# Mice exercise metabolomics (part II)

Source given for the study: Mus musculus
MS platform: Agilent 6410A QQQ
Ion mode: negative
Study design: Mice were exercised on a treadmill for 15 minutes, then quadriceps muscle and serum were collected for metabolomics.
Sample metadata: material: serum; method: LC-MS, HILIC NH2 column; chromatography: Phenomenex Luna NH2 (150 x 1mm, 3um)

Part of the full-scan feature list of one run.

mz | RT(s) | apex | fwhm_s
285.112 | 28 | 4.3e3 | 4
208.084 | 28 | 2.5e3 | 4
172.969 | 29 | 5.8e3 | 4
286.923 | 29 | 4.1e3 | 4
176.056 | 29 | 3.2e3 | 4
255.245 | 30 | 7.2e3 | 4
249.049 | 30 | 6.0e3 | 4
157.134 | 30 | 3.3e3 | 4
978.978 | 33 | 1.5e4 | 72
119.035 | 33 | 7.6e3 | 27
1040.039 | 33 | 2.9e3 | 72
172.960 | 37 | 6.4e3 | 72
255.235 | 50 | 8.2e3 | 86
210.934 | 57 | 4.7e3 | 64
208.937 | 64 | 9.5e3 | 50
249.039 | 64 | 6.6e3 | 39
417.074 | 65 | 2.3e3 | 45
207.072 | 71 | 1.9e4 | 79
285.103 | 77 | 4.9e3 | 74
208.936 | 85 | 9.3e3 | 21
208.073 | 85 | 2.9e3 | 72
143.110 | 86 | 2.3e3 | 59
258.923 | 87 | 2.6e3 | 19
417.075 | 88 | 2.3e3 | 25
193.056 | 92 | 3.3e3 | 72
599.530 | 96 | 3.5e3 | 7
571.498 | 96 | 2.7e3 | 8
336.330 | 97 | 8.8e3 | 8
242.177 | 97 | 8.0e3 | 8
157.125 | 97 | 7.4e3 | 11
242.180 | 98 | 8.1e3 | 11
59.016 | 98 | 5.3e3 | 9
426.361 | 98 | 5.2e3 | 8
402.316 | 98 | 3.8e3 | 8
417.323 | 99 | 8.3e3 | 7
393.280 | 99 | 4.0e3 | 6
208.076 | 103 | 2.6e3 | 9
247.047 | 106 | 2.9e4 | 13
175.045 | 106 | 2.7e4 | 82
345.094 | 106 | 5.9e3 | 11
274.056 | 106 | 5.8e3 | 12
388.137 | 106 | 3.3e3 | 11
247.044 | 107 | 3.1e4 | 16
261.059 | 107 | 4.9e3 | 81
339.038 | 107 | 3.6e3 | 11
331.110 | 107 | 3.5e3 | 11
327.023 | 108 | 2.8e3 | 13
330.084 | 108 | 2.4e3 | 12
210.937 | 109 | 5.2e3 | 9
276.055 | 109 | 2.7e3 | 12
288.913 | 109 | 2.5e3 | 21
325.023 | 110 | 6.0e3 | 11
210.935 | 110 | 4.8e3 | 36
470.260 | 110 | 2.8e3 | 16
141.020 | 110 | 2.7e3 | 16
208.939 | 112 | 1.2e4 | 17
172.961 | 112 | 7.3e3 | 28
286.914 | 112 | 5.0e3 | 90
154.952 | 112 | 3.3e3 | 13
141.022 | 112 | 2.7e3 | 10
599.530 | 113 | 1.6e4 | 14
966.001 | 113 | 1.1e4 | 63
571.500 | 113 | 9.6e3 | 14
417.323 | 113 | 8.1e3 | 25
627.562 | 113 | 6.6e3 | 15
59.016 | 113 | 5.6e3 | 32
393.279 | 113 | 5.2e3 | 20
160.845 | 113 | 3.1e3 | 14
404.311 | 113 | 2.9e3 | 18
621.323 | 113 | 2.7e3 | 17
162.842 | 113 | 2.6e3 | 15
389.292 | 113 | 2.5e3 | 23
232.928 | 115 | 7.5e3 | 18
487.288 | 115 | 4.0e3 | 20
154.948 | 115 | 3.5e3 | 28
503.276 | 116 | 2.3e3 | 20
629.561 | 117 | 2.6e3 | 14
623.575 | 119 | 2.4e3 | 21
402.316 | 120 | 5.9e3 | 18
426.360 | 120 | 4.9e3 | 28
242.178 | 121 | 8.7e3 | 18
157.124 | 122 | 7.1e3 | 40
563.552 | 122 | 2.6e3 | 11
336.329 | 124 | 2.9e4 | 13
366.339 | 125 | 2.9e3 | 12
223.137 | 125 | 2.3e3 | 17
195.812 | 128 | 5.7e3 | 27
197.810 | 129 | 6.1e3 | 31
199.807 | 129 | 2.9e3 | 28
978.979 | 144 | 1.2e4 | 26
982.995 | 144 | 3.9e3 | 25
1033.988 | 144 | 2.4e3 | 19
957.970 | 145 | 1.7e4 | 19
956.975 | 145 | 9.8e3 | 19
997.015 | 145 | 4.8e3 | 21
143.108 | 147 | 2.7e3 | 110
955.973 | 149 | 5.0e4 | 19
996.012 | 149 | 2.3e4 | 20
235.181 | 149 | 1.0e4 | 5
119.036 | 149 | 6.9e3 | 21
966.999 | 149 | 6.2e3 | 19
271.159 | 149 | 3.3e3 | 5
233.155 | 150 | 1.7e4 | 4
134.895 | 151 | 5.7e3 | 27
417.073 | 151 | 3.3e3 | 4
649.074 | 151 | 2.4e3 | 8
694.955 | 152 | 2.4e3 | 6
644.960 | 155 | 2.5e3 | 6
261.058 | 163 | 6.0e3 | 372
330.920 | 167 | 2.4e3 | 141
258.922 | 174 | 3.8e3 | 100
263.056 | 183 | 2.4e3 | 53
421.226 | 184 | 4.6e3 | 8
248.045 | 190 | 2.9e3 | 57
293.181 | 193 | 2.3e3 | 9
265.149 | 201 | 3.9e3 | 10
325.185 | 203 | 3.9e3 | 9
311.170 | 208 | 3.2e3 | 10
311.297 | 215 | 6.5e3 | 11
258.921 | 223 | 2.9e3 | 11
248.974 | 224 | 8.1e3 | 86
285.102 | 224 | 5.3e3 | 371
247.042 | 225 | 1.9e4 | 363
283.266 | 227 | 3.5e5 | 12
379.253 | 227 | 4.8e3 | 12
245.045 | 229 | 4.7e3 | 56
269.249 | 236 | 5.7e3 | 16
251.097 | 238 | 3.1e3 | 15
255.234 | 243 | 1.6e5 | 14
351.221 | 243 | 2.7e3 | 16
143.109 | 245 | 2.4e3 | 25
241.219 | 251 | 2.5e3 | 20
208.072 | 255 | 3.0e3 | 178
248.974 | 256 | 8.2e3 | 277
227.203 | 264 | 7.5e3 | 19
313.219 | 269 | 7.3e3 | 18
303.234 | 273 | 3.8e3 | 18
301.217 | 281 | 2.3e3 | 29
299.203 | 285 | 1.2e4 | 17
172.959 | 289 | 6.7e3 | 374
248.047 | 294 | 2.5e3 | 11
286.913 | 303 | 2.8e3 | 140
263.056 | 327 | 2.4e3 | 165
171.140 | 344 | 2.8e3 | 144
274.053 | 356 | 2.3e3 | 177
417.074 | 358 | 2.4e3 | 344
176.047 | 372 | 3.4e3 | 254
274.053 | 386 | 2.3e3 | 46
143.109 | 390 | 9.6e3 | 13
193.055 | 393 | 4.0e3 | 356
208.073 | 399 | 2.9e3 | 201
258.923 | 410 | 3.4e3 | 288
263.056 | 410 | 2.7e3 | 66
175.045 | 414 | 2.4e4 | 362
129.095 | 414 | 2.8e3 | 11
207.071 | 418 | 1.8e4 | 374
255.234 | 427 | 8.5e3 | 113
115.078 | 437 | 4.8e3 | 11
248.045 | 438 | 2.6e3 | 175
171.140 | 439 | 2.6e3 | 149
242.178 | 449 | 1.0e4 | 10
232.926 | 464 | 4.6e3 | 317
176.047 | 470 | 3.1e3 | 109
197.809 | 490 | 2.8e3 | 114
121.031 | 491 | 4.7e3 | 13
263.055 | 499 | 2.4e3 | 32
210.933 | 501 | 4.5e3 | 368
208.936 | 507 | 9.4e3 | 370
325.022 | 507 | 2.3e3 | 76
232.926 | 508 | 4.9e3 | 51
249.039 | 512 | 8.2e3 | 363
274.053 | 512 | 2.4e3 | 103
980.017 | 523 | 8.1e4 | 373
286.913 | 523 | 3.4e3 | 215
997.015 | 523 | 2.9e3 | 202
274.063 | 526 | 2.5e3 | 4
175.045 | 531 | 1.9e4 | 200
978.979 | 532 | 7.6e3 | 123
283.266 | 532 | 4.0e3 | 133
176.047 | 534 | 2.5e3 | 61
255.235 | 535 | 7.7e3 | 322
248.975 | 535 | 7.3e3 | 10
285.102 | 540 | 4.3e3 | 122
207.071 | 549 | 1.3e4 | 158
157.125 | 556 | 3.0e3 | 147
247.043 | 564 | 2.4e4 | 55
261.058 | 567 | 5.6e3 | 183
258.923 | 567 | 4.0e3 | 61
248.045 | 567 | 3.4e3 | 225
274.053 | 567 | 3.4e3 | 67
312.910 | 567 | 2.3e3 | 47
345.091 | 568 | 2.6e3 | 114
330.920 | 568 | 2.5e3 | 29
249.039 | 569 | 1.0e4 | 176
208.936 | 581 | 1.2e4 | 98
248.975 | 588 | 7.1e3 | 23
967.002 | 606 | 3.0e3 | 379
172.959 | 610 | 6.2e3 | 130
248.974 | 618 | 6.6e3 | 35
195.810 | 633 | 2.8e3 | 7
247.043 | 642 | 2.1e4 | 200
248.977 | 648 | 5.6e3 | 6
248.974 | 654 | 5.7e3 | 56
283.266 | 659 | 3.3e3 | 207
248.043 | 659 | 2.8e3 | 12
134.893 | 659 | 2.5e3 | 10
285.102 | 664 | 2.4e3 | 50
141.018 | 668 | 6.3e3 | 103
157.125 | 675 | 2.4e3 | 183
59.016 | 677 | 2.7e3 | 126
134.896 | 678 | 3.4e3 | 155
162.840 | 684 | 2.8e3 | 45
210.933 | 685 | 5.6e3 | 158
210.935 | 691 | 5.4e3 | 16
288.911 | 691 | 2.3e3 | 133
345.091 | 692 | 2.7e3 | 163
162.843 | 696 | 2.8e3 | 11
274.054 | 697 | 3.7e3 | 183
288.913 | 703 | 2.7e3 | 9
966.001 | 718 | 9.9e3 | 413
248.974 | 720 | 5.1e3 | 151
134.895 | 721 | 3.2e3 | 37
250.983 | 731 | 2.4e3 | 89
199.807 | 747 | 3.5e3 | 202
134.895 | 747 | 3.2e3 | 122
197.810 | 748 | 6.1e3 | 241
325.021 | 763 | 3.6e3 | 237
160.844 | 780 | 3.7e3 | 106
258.923 | 784 | 2.7e3 | 145
210.933 | 786 | 9.4e3 | 100
195.813 | 788 | 5.1e3 | 213
154.949 | 793 | 4.1e3 | 87
325.023 | 806 | 2.7e3 | 5
325.021 | 808 | 3.2e3 | 47
210.935 | 812 | 9.0e3 | 50
233.927 | 813 | 3.2e3 | 82
662.103 | 817 | 3.0e3 | 10
540.056 | 818 | 7.9e3 | 10
234.924 | 826 | 4.4e3 | 92
208.936 | 827 | 2.0e4 | 151
232.927 | 830 | 2.2e4 | 109
283.265 | 831 | 2.4e3 | 11
172.960 | 840 | 9.7e3 | 199
162.841 | 840 | 3.3e3 | 154
288.912 | 841 | 7.6e3 | 98
336.900 | 841 | 2.3e3 | 100
209.936 | 843 | 2.6e3 | 129
292.895 | 845 | 2.6e3 | 61
249.041 | 847 | 3.1e3 | 24
154.950 | 850 | 4.4e3 | 50
233.928 | 851 | 4.3e3 | 41
364.892 | 851 | 3.1e3 | 63
199.811 | 851 | 2.7e3 | 18
258.924 | 852 | 2.6e3 | 64
248.979 | 854 | 4.2e3 | 9
325.025 | 855 | 2.8e3 | 18
288.916 | 857 | 7.4e3 | 9
487.286 | 858 | 2.5e3 | 150
210.938 | 859 | 8.7e3 | 9
247.044 | 860 | 6.9e3 | 17
160.844 | 861 | 3.3e3 | 19
210.935 | 863 | 9.5e3 | 36
234.925 | 864 | 3.7e3 | 19
258.924 | 864 | 2.8e3 | 19
287.914 | 865 | 3.1e3 | 100
197.812 | 867 | 5.6e3 | 44
162.841 | 867 | 3.4e3 | 19
195.814 | 868 | 4.2e3 | 16
199.808 | 868 | 2.8e3 | 37
134.895 | 868 | 2.5e3 | 24
255.825 | 869 | 2.4e3 | 40
283.265 | 869 | 2.3e3 | 19
154.950 | 872 | 4.7e3 | 19
248.974 | 872 | 4.1e3 | 19
249.040 | 875 | 3.2e3 | 26
292.893 | 875 | 3.0e3 | 24
283.268 | 876 | 2.5e3 | 29
255.236 | 882 | 4.7e3 | 27
487.286 | 883 | 3.0e3 | 106
209.937 | 884 | 2.6e3 | 22
134.896 | 886 | 2.6e3 | 45
292.895 | 887 | 3.0e3 | 19
247.045 | 888 | 7.0e3 | 20
234.926 | 888 | 4.0e3 | 24
207.072 | 892 | 5.9e3 | 38
172.961 | 893 | 1.0e4 | 39
162.842 | 893 | 3.2e3 | 22
288.913 | 895 | 8.3e3 | 111
325.022 | 896 | 2.5e3 | 65
197.814 | 898 | 5.2e3 | 15
160.846 | 898 | 4.3e3 | 30
283.269 | 899 | 2.4e3 | 16
208.941 | 900 | 2.1e4 | 15
207.074 | 900 | 5.5e3 | 10
210.936 | 901 | 9.8e3 | 46
287.918 | 902 | 2.8e3 | 14
232.927 | 903 | 2.4e4 | 60
175.046 | 903 | 1.0e4 | 37
255.825 | 904 | 2.5e3 | 16
258.925 | 905 | 3.1e3 | 29
209.941 | 905 | 2.4e3 | 14
199.808 | 906 | 2.7e3 | 18
154.954 | 907 | 4.9e3 | 13
195.814 | 910 | 4.1e3 | 23
162.841 | 910 | 3.5e3 | 13
197.810 | 912 | 5.5e3 | 13
325.021 | 912 | 2.5e3 | 41
286.915 | 913 | 1.8e4 | 110
292.895 | 913 | 3.0e3 | 38
310.905 | 914 | 2.8e3 | 89
248.975 | 915 | 5.0e3 | 37
336.902 | 915 | 3.1e3 | 77
257.822 | 915 | 2.7e3 | 66
214.917 | 915 | 2.3e3 | 15
160.845 | 918 | 4.1e3 | 47
249.041 | 919 | 2.9e3 | 14
233.927 | 920 | 4.2e3 | 102
247.046 | 921 | 6.1e3 | 13
248.975 | 922 | 4.3e3 | 29
199.808 | 923 | 2.5e3 | 38
197.811 | 924 | 5.4e3 | 27
287.914 | 924 | 3.1e3 | 47
258.925 | 926 | 3.5e3 | 22
208.937 | 928 | 2.1e4 | 62
255.236 | 928 | 4.6e3 | 14
232.927 | 929 | 2.4e4 | 37
249.037 | 929 | 2.6e3 | 6
336.899 | 931 | 3.3e3 | 6
258.922 | 931 | 3.3e3 | 6
162.842 | 931 | 3.2e3 | 49
195.814 | 932 | 3.6e3 | 14
297.825 | 933 | 2.5e3 | 14
249.041 | 938 | 2.7e3 | 8
255.237 | 940 | 4.6e3 | 12
172.961 | 941 | 1.2e4 | 45
207.073 | 941 | 5.7e3 | 8
336.900 | 941 | 2.8e3 | 10
175.046 | 943 | 1.0e4 | 14
255.824 | 943 | 3.0e3 | 12
292.892 | 945 | 3.7e3 | 10
283.268 | 945 | 2.3e3 | 46
134.896 | 947 | 2.9e3 | 31
162.847 | 947 | 2.8e3 | 8
257.823 | 947 | 2.7e3 | 31
210.940 | 948 | 7.9e3 | 8
247.047 | 948 | 5.6e3 | 20
136.942 | 948 | 2.3e3 | 8
194.910 | 951 | 3.7e3 | 30
234.929 | 951 | 3.6e3 | 11
209.941 | 951 | 2.6e3 | 11
207.075 | 952 | 5.8e3 | 11
310.909 | 952 | 2.3e3 | 9
248.977 | 956 | 3.7e3 | 13
312.910 | 958 | 2.8e3 | 100
288.975 | 959 | 2.5e3 | 10
188.061 | 960 | 8.4e3 | 10
310.908 | 960 | 2.4e3 | 8
154.950 | 961 | 5.9e3 | 85
207.073 | 962 | 6.0e3 | 11
175.045 | 963 | 1.0e4 | 9
297.825 | 963 | 2.3e3 | 14
255.827 | 964 | 2.6e3 | 14
160.848 | 964 | 2.5e3 | 8
232.930 | 966 | 2.2e4 | 8
247.053 | 971 | 4.4e3 | 8
137.038 | 972 | 6.9e4 | 8
119.029 | 972 | 1.6e4 | 8
133.025 | 972 | 1.6e4 | 8
241.013 | 972 | 5.2e3 | 8
318.989 | 972 | 3.2e3 | 8
74.034 | 972 | 3.0e3 | 8
117.029 | 972 | 2.5e3 | 6
255.832 | 973 | 3.2e3 | 26
258.932 | 973 | 3.0e3 | 8
257.830 | 973 | 2.6e3 | 12
162.849 | 975 | 2.3e3 | 8
288.921 | 978 | 5.9e3 | 11
195.817 | 979 | 3.0e3 | 13
249.045 | 979 | 2.4e3 | 14
138.977 | 980 | 7.5e3 | 9
171.012 | 980 | 5.1e3 | 7
247.046 | 980 | 4.8e3 | 9
197.813 | 982 | 3.5e3 | 38
160.847 | 982 | 2.4e3 | 12
172.963 | 983 | 1.2e4 | 10
265.048 | 984 | 1.7e4 | 8
119.036 | 984 | 2.4e3 | 16
259.029 | 985 | 4.2e3 | 9
289.039 | 985 | 3.9e3 | 7
255.827 | 986 | 2.6e3 | 9
784.150 | 987 | 8.9e3 | 8
283.270 | 988 | 2.4e3 | 20
252.923 | 989 | 2.4e3 | 4
154.959 | 990 | 5.9e3 | 6
194.915 | 990 | 3.0e3 | 6
287.953 | 993 | 4.5e3 | 8
198.962 | 993 | 3.3e3 | 10
289.955 | 993 | 2.5e3 | 5
172.966 | 994 | 1.1e4 | 6
366.931 | 994 | 4.9e3 | 6
